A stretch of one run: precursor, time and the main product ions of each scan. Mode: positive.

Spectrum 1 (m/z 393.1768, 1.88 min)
84.0444 3.7, 88.0383 4.1, 91.0565 3.8, 101.0694 4.5, 110.0837 4.8, 119.0484 10.3, 128.1079 4.3, 130.0659 4.6, 136.0749 100.0, 137.0780 13.8, 147.0429 10.8, 149.0203 8.9, 201.1238 4.3, 202.0924 3.8, 235.0144 3.6, 256.9633 4.1, 272.9252 3.6, 281.1473 5.3

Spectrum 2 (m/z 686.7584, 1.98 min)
84.0834 6.2, 300.0872 6.6, 482.1677 6.1, 515.0895 5.8, 639.7625 6.6, 649.7368 6.0, 650.2473 6.8, 656.7374 8.3, 664.7596 6.8, 665.2414 5.4, 671.7529 9.9, 672.2573 19.9, 672.7504 7.9, 677.7530 18.8, 678.2390 5.6, 678.7496 11.2, 679.2409 8.6, 686.7574 100.0

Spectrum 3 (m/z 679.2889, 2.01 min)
603.7516 8.9, 612.3164 19.6, 612.8059 7.1, 634.2731 7.2, 648.2705 13.1, 657.2791 8.9, 657.7839 11.0, 661.7690 11.2, 665.2849 11.7, 667.8269 11.9, 668.3361 6.5, 668.8362 7.5, 670.2835 15.4, 670.7839 15.0, 671.2794 9.5, 676.8357 43.0, 677.3362 17.8, 679.2906 100.0

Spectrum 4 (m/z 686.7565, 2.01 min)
597.2381 7.0, 622.2568 7.6, 629.7261 6.4, 656.2441 12.8, 663.2567 7.5, 664.2548 7.9, 664.7570 8.5, 667.2831 7.4, 671.7606 16.4, 672.2574 19.4, 672.7485 7.6, 676.8345 6.8, 677.7632 7.5, 678.2500 21.6, 678.7590 10.6, 679.2618 9.5, 679.7520 9.5, 686.7592 100.0

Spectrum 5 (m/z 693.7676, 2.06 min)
656.7523 3.3, 657.2507 2.5, 662.7479 5.0, 663.2462 3.5, 663.7492 2.5, 670.2563 2.3, 670.7605 2.5, 671.7545 7.7, 672.2542 5.6, 676.2516 2.0, 678.7615 6.9, 679.2623 4.5, 679.7659 3.1, 684.7610 11.6, 685.2599 11.1, 685.7599 5.5, 686.2610 2.2, 693.7670 100.0

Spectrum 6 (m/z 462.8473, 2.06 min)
98.0594 100.0, 100.0389 79.1, 113.0714 56.1, 204.0782 47.7, 315.1440 47.0, 322.6517 39.8, 330.1503 52.2, 413.1556 47.6, 416.1560 45.1, 424.1662 79.9, 424.4994 69.2, 433.5000 79.0, 433.8342 49.4, 438.8421 71.8, 439.1759 54.5, 442.1672 76.2, 442.5029 70.1, 461.1798 42.4

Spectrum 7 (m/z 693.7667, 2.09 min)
654.2398 2.8, 657.2514 4.0, 662.7497 4.9, 663.2477 6.4, 663.7512 2.4, 670.7600 2.3, 671.7563 10.7, 672.2545 6.8, 672.7563 3.0, 676.2529 2.4, 678.7611 7.3, 679.2621 4.9, 679.7670 2.7, 684.7603 12.6, 685.2602 12.5, 685.7592 5.8, 686.2619 2.5, 693.7661 100.0

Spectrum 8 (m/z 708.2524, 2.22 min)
256.0703 19.6, 269.0772 14.4, 287.0891 19.9, 342.1061 17.5, 655.2397 20.8, 655.7422 19.1, 662.2504 14.3, 677.2542 76.6, 677.7580 64.1, 678.2524 13.7, 686.2593 60.1, 686.7602 38.7, 687.2603 15.4, 690.2458 17.9, 699.2484 100.0, 699.7484 94.4, 700.2515 31.4, 708.2496 34.8

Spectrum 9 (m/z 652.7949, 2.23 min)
84.0443 3.0, 84.0811 3.7, 167.1189 3.0, 175.1086 2.6, 287.1722 2.5, 423.6801 2.5, 585.2987 2.5, 602.7866 3.1, 603.2465 2.5, 636.2853 2.6, 638.7994 4.8, 639.3032 3.1, 643.7930 3.6, 644.3019 4.8, 645.2906 6.0, 646.2902 4.7, 650.8199 2.7, 652.7973 100.0

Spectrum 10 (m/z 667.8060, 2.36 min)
84.0810 3.3, 112.0770 2.6, 113.0716 2.5, 114.0531 3.3, 129.1027 5.4, 179.0774 2.9, 185.1271 3.4, 617.8010 3.1, 636.2941 3.6, 636.7941 2.7, 644.8057 3.7, 645.3085 5.7, 649.8023 4.2, 650.2974 3.4, 658.3064 10.4, 658.7958 4.9, 659.3000 7.5, 667.8046 100.0

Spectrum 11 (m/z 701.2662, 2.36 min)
129.1014 7.5, 537.1968 7.7, 628.2346 7.4, 640.2465 6.2, 648.2419 6.3, 655.2452 6.3, 655.7339 7.9, 656.2479 7.7, 657.2358 9.6, 659.2756 6.2, 670.7474 9.8, 671.2542 7.2, 679.7562 8.3, 685.2551 11.3, 686.2617 13.9, 692.2604 12.7, 692.7624 10.9, 701.2639 100.0

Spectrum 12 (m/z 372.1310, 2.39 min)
70.0651 4.3, 110.0705 5.5, 125.0433 4.1, 129.1029 4.4, 136.0775 5.7, 155.0919 3.9, 169.0969 7.2, 189.1138 4.4, 197.0717 6.3, 210.0781 70.1, 211.0867 100.0, 212.0715 15.6, 212.0902 15.5, 261.1422 3.8, 281.1298 5.3, 326.1473 4.2, 357.1067 7.2, 372.1334 71.5

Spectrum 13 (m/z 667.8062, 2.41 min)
84.0810 4.2, 114.0571 5.2, 185.1301 4.7, 417.1476 3.3, 423.6814 4.3, 549.2427 3.2, 558.2429 6.0, 595.2739 3.3, 626.7498 3.4, 641.2856 4.5, 645.8018 3.2, 646.2968 5.5, 650.2974 3.5, 653.3098 3.5, 653.8121 5.4, 658.8052 9.2, 659.2985 3.5, 667.8041 100.0

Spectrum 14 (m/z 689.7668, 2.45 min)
84.0444 11.5, 179.0910 11.2, 428.1386 9.3, 473.1994 11.8, 543.1954 9.6, 659.2583 14.4, 667.2603 12.9, 667.7607 14.7, 668.2551 12.9, 671.7634 9.3, 674.7762 10.0, 675.2556 10.7, 680.2648 20.7, 681.2604 13.9, 681.7571 9.3, 685.2534 17.7, 687.8160 14.1, 689.7678 100.0

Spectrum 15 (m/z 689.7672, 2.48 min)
84.0812 9.0, 95.0599 9.9, 136.0764 10.3, 141.0649 10.3, 371.1939 8.9, 548.2153 9.6, 617.7372 10.6, 644.2589 9.1, 653.7601 18.7, 666.7680 10.7, 667.2527 8.8, 667.7649 10.2, 668.2528 9.1, 676.2610 14.3, 680.2778 15.5, 680.7606 13.5, 681.2570 12.8, 689.7670 100.0

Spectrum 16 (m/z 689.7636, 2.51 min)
84.0818 6.6, 112.0898 7.3, 243.1324 6.2, 409.2117 5.9, 617.7275 6.9, 643.7377 5.9, 654.7761 6.2, 658.2528 5.8, 659.2513 7.4, 667.2565 5.8, 667.7422 8.3, 668.7691 6.3, 675.2632 12.4, 680.2667 11.5, 680.7478 17.3, 681.2542 6.7, 687.2756 6.3, 689.7631 100.0

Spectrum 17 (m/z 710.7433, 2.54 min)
213.1240 16.0, 673.7303 14.8, 686.7382 9.9, 688.7378 13.2, 689.2346 10.2, 695.2402 20.3, 695.7346 31.4, 696.2376 22.4, 696.7414 17.7, 697.2515 18.6, 697.7432 27.1, 701.2399 39.5, 701.7454 31.8, 702.2406 12.4, 702.7405 16.5, 703.2420 19.4, 704.2357 12.4, 710.7428 100.0

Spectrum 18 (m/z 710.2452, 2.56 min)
84.0797 15.6, 651.2161 14.4, 673.7277 16.2, 674.7310 21.3, 675.2340 13.9, 686.7288 19.5, 688.7322 22.4, 695.2438 48.9, 695.7350 73.8, 696.2383 33.7, 696.7428 33.3, 697.2420 31.2, 697.7419 22.8, 701.2418 21.1, 701.7404 30.2, 702.2471 27.9, 702.7365 32.8, 710.2437 100.0

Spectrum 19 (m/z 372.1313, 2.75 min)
70.0663 5.9, 86.0971 9.7, 122.0578 4.6, 129.1038 5.1, 132.0831 5.3, 144.0811 9.0, 155.0805 4.7, 182.0842 12.0, 197.1301 7.8, 210.0782 51.7, 211.0849 100.0, 212.0919 6.1, 242.1477 5.7, 243.1335 6.0, 252.0887 7.6, 255.1475 4.9, 265.1089 5.0, 372.1328 65.2

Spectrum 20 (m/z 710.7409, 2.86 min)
674.7279 15.2, 680.2294 10.3, 688.2307 10.3, 688.7286 9.6, 695.2424 28.5, 695.7403 28.8, 696.2361 26.1, 696.7410 19.2, 697.2389 23.9, 697.7341 14.8, 698.2363 12.8, 701.2452 14.1, 701.7411 10.9, 702.2348 14.3, 703.2382 13.5, 703.7418 12.0, 704.2369 13.0, 710.7402 100.0

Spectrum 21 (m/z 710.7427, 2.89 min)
673.2333 10.1, 674.7115 11.5, 675.2280 10.1, 688.2367 10.5, 688.7274 10.2, 695.2416 29.6, 695.7414 40.3, 696.2377 37.4, 696.7387 22.6, 697.2415 25.7, 697.7492 14.3, 701.2399 13.1, 701.7361 22.9, 702.2501 11.5, 702.7390 11.8, 703.2375 18.5, 703.7307 21.1, 710.7419 100.0

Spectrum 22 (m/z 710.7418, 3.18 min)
429.0933 14.5, 673.7302 18.2, 674.2299 17.2, 675.2299 14.9, 681.2386 15.7, 687.7260 20.3, 688.7205 20.9, 695.2382 26.3, 695.7384 31.3, 696.2410 41.2, 696.7380 49.2, 697.2453 29.8, 697.7446 19.7, 698.2344 20.8, 701.7391 28.2, 702.7359 21.8, 703.2338 20.3, 710.7448 100.0

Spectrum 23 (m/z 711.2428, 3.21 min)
673.7224 18.5, 674.2244 20.6, 680.7209 17.0, 688.7312 20.2, 692.7337 21.3, 695.2444 37.5, 695.7426 67.3, 696.2403 52.4, 696.7336 51.7, 697.2394 18.5, 697.7385 31.9, 698.2516 19.3, 701.2372 32.5, 701.7404 46.9, 702.2391 25.5, 703.2245 22.8, 703.7397 31.8, 711.2437 100.0

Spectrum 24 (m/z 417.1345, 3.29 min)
98.0601 23.2, 125.0810 3.0, 183.0882 4.0, 183.1502 3.1, 194.0490 5.4, 197.0699 4.2, 206.0482 24.7, 207.0555 63.5, 208.0540 4.2, 210.0792 19.0, 211.0854 100.0, 212.0928 43.0, 213.0944 3.6, 417.1343 20.4

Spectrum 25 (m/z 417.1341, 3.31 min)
98.0595 19.5, 99.0618 4.7, 123.0111 3.9, 124.0755 9.7, 182.0826 4.6, 197.0700 14.9, 206.0463 21.7, 207.0558 67.1, 208.0574 7.4, 209.0618 4.6, 210.0782 20.1, 211.0851 100.0, 212.0942 57.4, 213.0943 4.2, 257.0772 4.2, 289.0112 4.8, 294.1238 4.8, 417.1351 33.2

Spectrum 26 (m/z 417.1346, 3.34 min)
70.0656 4.8, 84.0815 3.7, 86.0957 7.8, 98.0593 19.6, 110.0726 5.0, 120.0801 4.4, 124.0772 10.6, 128.1049 4.6, 182.0856 5.2, 197.0710 6.5, 206.0483 14.4, 207.0560 61.8, 208.0589 3.8, 210.0791 17.5, 211.0855 100.0, 212.0932 40.7, 213.0962 6.1, 417.1365 25.8

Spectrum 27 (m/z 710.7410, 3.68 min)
458.9673 22.4, 523.1654 13.7, 653.2202 13.5, 673.2286 15.9, 688.2454 15.4, 695.2477 36.6, 695.7366 25.2, 696.2401 16.8, 696.7391 19.6, 697.2413 16.8, 698.2308 18.6, 701.2617 14.7, 702.2253 21.4, 702.2612 14.4, 702.7311 14.4, 703.2346 13.7, 703.7442 15.2, 710.7421 100.0

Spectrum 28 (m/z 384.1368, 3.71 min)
128.1074 4.0, 146.0607 7.1, 162.0713 4.5, 163.9598 5.9, 202.1257 4.2, 210.0766 4.6, 211.0859 69.5, 212.0926 9.7, 223.0875 100.0, 224.0917 19.9, 225.0887 4.7, 267.9633 5.3, 351.1004 7.0, 366.1235 35.1, 367.1287 6.4, 369.1103 4.1, 370.1250 4.1, 384.1344 13.3

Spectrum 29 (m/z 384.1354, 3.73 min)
181.9689 3.7, 183.1506 3.0, 205.1286 3.0, 211.0852 51.5, 212.0896 6.8, 223.0866 100.0, 224.0900 12.7, 366.1240 15.8, 384.1337 11.2

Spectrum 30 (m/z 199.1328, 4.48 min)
76.9278 3.7, 98.9755 100.0, 100.9560 6.9, 113.9614 4.0, 116.9838 12.6, 119.0159 3.9, 125.9666 3.9, 126.9677 9.9, 131.9999 3.6, 143.9578 6.4, 144.9573 5.4, 152.8777 4.8, 157.9748 5.8, 158.8882 4.1, 167.9684 3.5, 170.0853 3.9, 179.0608 7.3, 180.1990 3.5

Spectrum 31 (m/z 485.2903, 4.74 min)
147.1171 7.1, 157.0989 5.5, 158.0815 11.9, 161.1351 5.1, 199.1477 12.4, 209.1344 6.6, 227.1440 16.2, 241.1946 7.3, 304.1923 5.7, 319.2439 17.7, 337.2523 56.3, 338.2578 12.7, 412.2849 100.0, 413.2856 20.1, 414.2948 5.9, 430.2995 7.8, 468.2410 5.0, 470.2882 17.7

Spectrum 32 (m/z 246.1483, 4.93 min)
102.9714 6.2, 112.9951 5.6, 120.0462 6.1, 130.0645 5.5, 131.9618 6.5, 143.0324 4.2, 144.0448 17.1, 154.0751 6.4, 158.0619 10.9, 159.0683 100.0, 160.0708 7.4, 162.0549 19.2, 172.0751 10.4, 173.0792 9.4, 175.0628 10.5, 186.0903 25.7, 200.1051 9.7, 246.1494 98.4

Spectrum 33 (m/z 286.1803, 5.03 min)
131.9503 6.9, 143.9601 4.7, 159.0676 35.8, 160.0732 12.3, 172.0773 25.0, 173.0802 5.8, 175.0156 17.9, 183.0632 5.9, 184.0772 10.7, 184.1115 24.6, 211.0891 6.5, 212.1051 10.9, 240.2324 7.6, 268.0973 100.0, 268.1719 14.4, 269.0990 19.3, 270.1866 11.7, 286.1811 93.6

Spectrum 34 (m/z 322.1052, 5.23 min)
79.0524 2.9, 128.0527 6.9, 146.0261 10.8, 155.0753 4.8, 159.0451 4.6, 159.1047 2.9, 160.9899 6.9, 171.0677 2.6, 172.0428 10.0, 190.0315 21.2, 198.9032 2.8, 209.0766 3.3, 211.1197 3.5, 216.9084 4.0, 219.0901 2.7, 220.1724 2.9, 223.9763 3.2, 322.1060 100.0

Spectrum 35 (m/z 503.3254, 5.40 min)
242.1533 7.9, 244.1688 100.0, 245.1731 23.9, 260.1640 81.4, 261.1675 18.5

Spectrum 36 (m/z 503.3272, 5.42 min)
242.1542 7.7, 244.1694 100.0, 245.1734 21.1, 260.1642 88.9, 261.1678 15.6

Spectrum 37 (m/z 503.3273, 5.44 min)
242.1537 3.9, 244.1693 100.0, 245.1727 19.7, 260.1642 75.3, 261.1678 13.7

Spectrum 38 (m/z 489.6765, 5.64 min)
268.0955 24.3, 280.0625 4.8, 305.0801 12.7, 314.0860 18.3, 319.0959 39.0, 320.1000 5.0, 328.1015 23.0, 333.1111 100.0, 334.1156 13.2, 342.1162 61.3, 343.1212 9.7, 370.0969 5.1, 489.6780 11.2

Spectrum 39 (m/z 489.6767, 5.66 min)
268.0964 21.2, 269.0994 3.3, 280.0641 3.4, 298.0742 4.9, 305.0801 11.3, 314.0870 10.6, 319.0958 29.9, 320.0986 4.3, 328.1012 20.4, 333.1110 100.0, 334.1151 8.6, 342.1162 56.8, 343.1181 5.3, 370.0949 4.9, 489.6772 11.8

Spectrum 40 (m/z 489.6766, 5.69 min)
268.0955 23.5, 269.1003 3.4, 280.0629 4.2, 298.0752 3.1, 305.0807 10.5, 314.0855 11.0, 319.0956 30.6, 328.1009 21.9, 329.1031 3.2, 333.1111 100.0, 334.1151 9.8, 342.1162 49.3, 343.1187 5.4, 370.0956 3.9, 489.6760 12.0

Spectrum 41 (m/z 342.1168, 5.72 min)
184.1118 3.9, 211.0900 3.9, 212.1067 7.2, 213.1087 4.4, 240.1040 4.5, 240.2303 5.4, 268.0972 100.0, 269.1005 17.6, 290.0454 3.0, 326.0452 12.9, 333.1123 3.8, 340.3589 3.5

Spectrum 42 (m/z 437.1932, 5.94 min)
125.0026 1.2, 135.1165 1.3, 277.9349 1.3, 287.0154 3.5, 289.0081 28.5, 290.0116 4.5, 291.9837 1.1, 300.0003 2.4, 301.0071 3.1, 303.1194 5.4, 307.0245 3.1, 318.9699 1.1, 331.9973 1.6, 332.9826 1.9, 333.9899 8.1, 334.9934 2.2, 377.9733 1.1, 437.1934 100.0

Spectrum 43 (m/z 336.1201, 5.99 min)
70.0705 7.3, 81.0707 9.6, 98.0654 6.9, 98.9742 10.6, 114.0906 6.4, 151.0862 6.7, 157.1702 7.9, 206.9565 8.4, 207.1283 8.9, 210.0835 10.6, 219.0172 6.7, 229.1052 7.3, 249.0047 7.7, 253.1781 7.6, 260.1644 30.4, 293.1659 7.1, 308.0879 10.9, 336.1217 100.0

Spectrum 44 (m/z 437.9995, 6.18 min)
126.9517 3.8, 184.0727 4.3, 274.9974 4.3, 275.9988 5.5, 276.9352 5.1, 287.0118 5.2, 289.0088 100.0, 290.0113 14.7, 291.0049 7.0, 293.0020 3.1, 300.0041 8.0, 301.0133 7.7, 307.0196 8.6, 333.9866 28.8, 334.9892 7.4, 335.9851 3.2, 377.9777 5.7

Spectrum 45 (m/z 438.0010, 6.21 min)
74.0619 3.1, 146.0599 5.2, 210.0807 3.4, 214.9544 4.6, 274.9908 6.3, 275.9964 3.8, 276.9348 8.4, 289.0086 100.0, 290.0105 18.9, 291.0057 6.6, 293.0083 4.3, 300.0038 5.1, 301.0094 3.1, 307.0179 4.6, 332.9765 5.8, 333.9892 20.4, 334.9879 4.7, 335.9911 4.4

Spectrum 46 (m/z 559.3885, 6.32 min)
270.1845 33.6, 271.1877 8.9, 272.1998 100.0, 273.2034 18.5, 288.1946 88.3, 289.1980 17.7

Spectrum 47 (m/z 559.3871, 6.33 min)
270.1842 33.3, 271.1891 6.3, 272.1995 100.0, 273.2031 18.6, 288.1944 98.0, 289.1977 15.2

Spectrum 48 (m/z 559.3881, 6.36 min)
270.1842 39.6, 271.1875 11.4, 272.1997 100.0, 273.2035 20.1, 288.1945 96.3, 289.1983 20.3, 292.1648 5.6, 294.1830 4.0

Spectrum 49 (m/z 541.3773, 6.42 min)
104.1067 10.8, 146.9815 4.2, 184.0740 9.3, 270.1844 100.0, 271.1888 27.8, 272.2009 70.0, 273.2048 17.5, 338.2798 3.5, 483.2475 10.9

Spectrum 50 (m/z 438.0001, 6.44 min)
146.0680 6.0, 155.9566 6.5, 249.9644 4.1, 264.9297 5.4, 273.9931 4.2, 274.9906 12.3, 276.9318 4.9, 289.0086 100.0, 290.0125 20.8, 291.0053 15.9, 299.9985 5.3, 301.0075 8.7, 307.0247 6.1, 333.9888 48.0, 334.9914 12.5, 335.9927 4.6, 377.9735 4.9, 399.1534 5.2

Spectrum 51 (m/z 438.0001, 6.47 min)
70.0661 6.4, 184.0730 11.0, 273.9919 8.6, 274.9911 17.4, 275.9979 6.6, 276.9271 7.5, 277.9333 7.7, 287.0123 12.0, 289.0082 100.0, 290.0131 30.8, 291.0064 7.6, 300.0027 23.2, 301.0076 9.2, 303.1169 6.3, 307.0225 15.1, 333.9882 77.6, 334.9928 15.4, 335.9838 21.3

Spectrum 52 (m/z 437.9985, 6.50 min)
125.0042 4.9, 146.0535 4.4, 168.0066 3.7, 223.0733 3.6, 274.9913 6.5, 276.9318 3.9, 287.0132 5.4, 289.0092 100.0, 290.0099 17.7, 291.0079 10.8, 294.9455 4.6, 300.0000 5.0, 307.0122 6.6, 332.9809 8.7, 333.9862 40.4, 334.9897 12.7, 335.9906 7.4, 377.9806 4.0

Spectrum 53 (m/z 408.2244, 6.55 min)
77.0218 4.4, 85.1015 3.0, 88.0201 11.7, 89.0594 3.3, 97.1029 4.1, 109.1032 4.7, 120.9777 12.1, 134.0263 100.0, 136.0232 4.5, 136.9700 3.9, 153.1018 3.3, 164.0495 3.8, 165.1057 3.2, 210.0808 6.0, 222.0334 3.2, 306.0276 3.2, 408.2256 13.4

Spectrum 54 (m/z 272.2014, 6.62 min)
97.1017 2.0, 104.0235 1.8, 133.0514 1.8, 145.0524 1.8, 159.0678 20.9, 160.0747 4.3, 165.9952 1.8, 172.0750 16.0, 173.0733 2.1, 175.0626 7.3, 184.0770 7.1, 185.0815 6.8, 186.0869 3.0, 188.0716 4.2, 211.0854 2.3, 254.2426 2.0, 270.1899 4.8, 272.2014 100.0

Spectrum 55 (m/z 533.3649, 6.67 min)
121.1027 3.5, 184.0762 6.1, 249.0278 3.1, 253.1098 2.5, 258.1545 2.5, 268.1034 2.5, 276.0153 2.7, 291.1518 2.8, 304.1971 2.8, 307.0016 2.7, 307.1121 4.1, 332.0971 2.8, 403.1107 3.0, 419.2292 4.9, 446.1544 3.7, 464.5488 2.5, 489.1490 3.8, 533.3646 100.0

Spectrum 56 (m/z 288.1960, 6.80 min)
146.0607 1.7, 147.0662 2.9, 158.0602 0.8, 159.0682 4.7, 160.0726 0.8, 162.0572 1.1, 172.0760 1.0, 173.0817 0.9, 175.0631 23.4, 176.0682 2.3, 186.0549 3.0, 186.0942 0.7, 187.0574 1.1, 188.0706 4.9, 189.0759 1.9, 286.2172 3.4, 288.1966 100.0

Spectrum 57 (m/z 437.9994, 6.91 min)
86.1006 5.1, 99.9911 6.1, 147.0630 4.0, 184.0743 4.4, 232.9579 4.4, 233.0729 4.0, 233.9672 6.9, 274.9949 16.0, 275.9908 6.5, 287.0132 6.5, 289.0092 100.0, 290.0108 18.0, 301.0145 10.3, 307.0197 9.7, 308.0228 6.2, 331.9966 4.7, 333.9886 41.8, 334.9910 15.2

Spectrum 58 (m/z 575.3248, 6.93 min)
124.0866 11.9, 125.0976 3.3, 135.1146 3.2, 176.1434 6.9, 186.0292 5.9, 197.1494 3.4, 204.0403 3.2, 217.1448 4.1, 251.2384 3.1, 256.0993 100.0, 257.1012 18.0, 279.2270 4.5, 361.1692 16.2, 404.2770 3.8

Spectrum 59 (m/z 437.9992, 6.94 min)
155.9592 4.5, 184.0714 6.5, 232.9597 5.0, 274.9947 11.2, 276.9343 4.4, 287.0150 5.4, 289.0085 100.0, 290.0119 19.8, 291.0095 7.6, 293.0015 7.7, 294.9382 4.4, 301.0092 5.4, 307.0208 18.6, 308.0207 10.3, 332.9810 7.1, 333.9882 33.2, 334.9890 7.8, 377.9755 5.5

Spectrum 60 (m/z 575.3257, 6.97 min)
111.1171 4.7, 121.1035 5.8, 124.0898 6.9, 153.1270 6.7, 161.1334 4.8, 176.1446 9.6, 177.1483 4.6, 186.0328 11.5, 192.1367 5.1, 243.2066 4.1, 256.1002 100.0, 257.1051 14.1, 279.2328 8.3, 318.2123 4.9, 361.1690 9.7, 361.6503 5.1, 452.2494 5.3, 453.2538 4.6

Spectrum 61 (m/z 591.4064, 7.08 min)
144.9917 3.3, 177.0212 2.0, 182.9522 2.1, 184.0743 8.5, 227.1310 2.1, 232.0606 37.8, 233.0676 6.1, 259.0936 1.8, 282.2489 1.9, 294.1852 1.9, 313.1779 3.6, 314.8914 2.4, 321.2437 2.1, 385.2018 2.6, 520.3549 2.1, 547.5308 2.3, 589.4222 2.0, 591.4063 100.0

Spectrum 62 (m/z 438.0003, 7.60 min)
120.9969 16.6, 186.0336 4.9, 206.9415 7.5, 274.9951 14.8, 276.9295 15.1, 288.0162 8.0, 289.0105 100.0, 290.0163 11.3, 301.0149 7.0, 307.0203 8.7, 309.0114 8.4, 309.9998 5.3, 332.9787 13.2, 333.9856 29.0, 334.9980 12.8, 336.1123 5.0, 372.8547 5.9, 377.1723 5.9

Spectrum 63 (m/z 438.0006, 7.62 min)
85.1043 7.0, 102.9912 5.4, 120.9984 8.8, 123.1211 4.5, 146.0633 8.5, 157.9134 4.7, 193.0168 5.4, 276.9311 6.4, 287.0109 5.2, 289.0088 100.0, 290.0116 17.5, 291.0069 14.3, 300.0041 6.0, 307.0229 9.9, 308.0254 5.2, 333.9897 30.3, 334.9911 9.1, 335.9861 7.7

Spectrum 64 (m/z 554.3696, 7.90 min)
114.0516 3.4, 137.0940 4.4, 236.2076 3.4, 251.0387 6.4, 259.1546 3.5, 260.1652 11.1, 272.1965 5.0, 289.0123 3.5, 296.2051 6.4, 308.1514 6.2, 357.1870 4.0, 434.3315 3.6, 437.2196 5.8, 456.3079 4.1, 504.4580 3.6, 529.3580 5.6, 538.3930 4.1, 554.3694 100.0

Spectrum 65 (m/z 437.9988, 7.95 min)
109.0670 7.0, 130.0840 5.3, 181.0936 5.3, 184.0759 12.1, 265.9451 5.4, 274.9939 19.0, 277.9312 5.8, 287.0130 6.9, 289.0085 100.0, 290.0117 24.2, 291.0070 5.6, 307.0201 11.1, 321.1581 5.4, 333.9872 43.3, 351.0023 5.4, 377.9806 9.5, 392.1869 5.1, 418.2943 5.4

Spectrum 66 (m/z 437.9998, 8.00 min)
137.0195 5.8, 149.0282 6.8, 157.0833 10.3, 191.0599 7.1, 273.9820 8.3, 276.9367 6.1, 277.9403 7.2, 278.9319 6.8, 287.0144 7.3, 289.0089 100.0, 290.0126 17.0, 292.9666 7.2, 301.0103 19.4, 307.0206 6.0, 333.9908 31.8, 334.9948 12.1, 376.9673 6.3, 392.1930 6.8

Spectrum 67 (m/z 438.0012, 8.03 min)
84.0446 7.8, 128.0361 8.0, 146.0616 9.0, 157.0784 8.4, 165.1298 7.0, 232.9580 7.5, 274.9929 7.0, 276.9286 6.4, 285.9862 9.5, 289.0088 100.0, 290.0126 19.3, 291.0070 9.6, 299.0827 8.8, 301.0060 16.3, 318.9662 7.2, 333.9916 30.6, 334.9929 16.6, 407.1624 7.5

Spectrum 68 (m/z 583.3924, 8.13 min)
98.0966 1.8, 106.0852 1.9, 159.0743 3.1, 165.0789 2.0, 167.0121 1.8, 184.0750 3.0, 186.9927 2.0, 216.0960 1.8, 286.1815 2.2, 336.1192 2.8, 385.0780 2.7, 480.1792 1.9, 523.8966 3.2, 525.8946 2.8, 527.9030 1.9, 547.5978 1.9, 565.2220 2.3, 583.3931 100.0

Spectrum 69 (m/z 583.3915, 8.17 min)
97.0889 2.7, 104.9923 6.4, 117.0914 2.8, 139.1237 2.7, 157.1068 2.9, 166.0900 2.8, 166.9697 2.8, 181.0745 3.0, 210.1091 2.7, 254.0439 3.9, 273.1618 2.7, 324.1103 2.9, 355.9245 3.2, 442.0372 2.8, 522.2891 3.2, 525.8965 4.8, 526.8890 4.2, 583.3914 100.0

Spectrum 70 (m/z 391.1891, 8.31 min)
98.9830 5.1, 149.0266 3.6, 150.9832 18.9, 175.0041 4.3, 185.1309 3.7, 193.0304 2.8, 222.9992 17.9, 251.1410 3.3, 255.1085 3.1, 261.1057 2.9, 261.1717 3.1, 286.1408 2.9, 391.1886 100.0

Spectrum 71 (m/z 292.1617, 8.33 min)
159.0675 100.0, 161.0851 4.0, 162.0911 4.4, 163.1009 5.2, 173.0835 18.9, 178.0750 4.0, 188.1068 4.8, 221.1315 7.8, 227.1129 4.2, 228.1397 3.8, 234.1369 4.0, 235.1450 6.4, 242.1395 5.0, 242.1557 6.7, 255.1262 8.6, 256.1514 8.4, 278.1473 5.4, 292.1635 13.3

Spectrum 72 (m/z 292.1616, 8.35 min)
159.0677 100.0, 160.0715 5.5, 163.0978 8.5, 172.0760 3.5, 173.0831 25.5, 178.0749 4.5, 179.0837 8.8, 186.0952 4.3, 189.1133 5.2, 216.1053 3.6, 221.1290 18.0, 228.1391 4.0, 242.1526 6.8, 246.1387 3.2, 256.1534 6.5, 269.1397 3.8, 278.1485 7.1, 292.1613 9.6

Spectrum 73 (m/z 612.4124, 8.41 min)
109.0242 2.1, 117.0972 3.0, 167.1121 3.3, 168.0375 2.0, 184.0723 2.7, 185.9500 2.1, 210.0819 3.6, 215.1667 2.4, 220.0344 2.1, 260.1658 4.0, 283.1165 2.7, 333.1778 2.5, 334.2128 2.7, 408.1917 2.0, 447.2924 2.7, 552.3727 3.1, 583.3995 2.1, 612.4123 100.0

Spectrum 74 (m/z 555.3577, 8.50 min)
105.0712 5.1, 116.0595 6.9, 137.1330 8.0, 181.1445 5.1, 216.1399 5.1, 257.1590 6.3, 260.1671 14.2, 270.1899 10.9, 271.1885 10.1, 272.2025 8.8, 294.9363 5.0, 313.1021 6.4, 363.1671 5.6, 414.2234 6.0, 425.2244 6.8, 537.3487 100.0, 538.3519 39.1, 553.2706 5.1

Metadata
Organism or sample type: Pseudomonas aeruginosa
MS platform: impact
Run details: medium: SCFM1 artificial sputum medium; porcine gastric mucin: none; strain: PAO1; time: 72 h; setting: static 24-well plate, 37 C
Data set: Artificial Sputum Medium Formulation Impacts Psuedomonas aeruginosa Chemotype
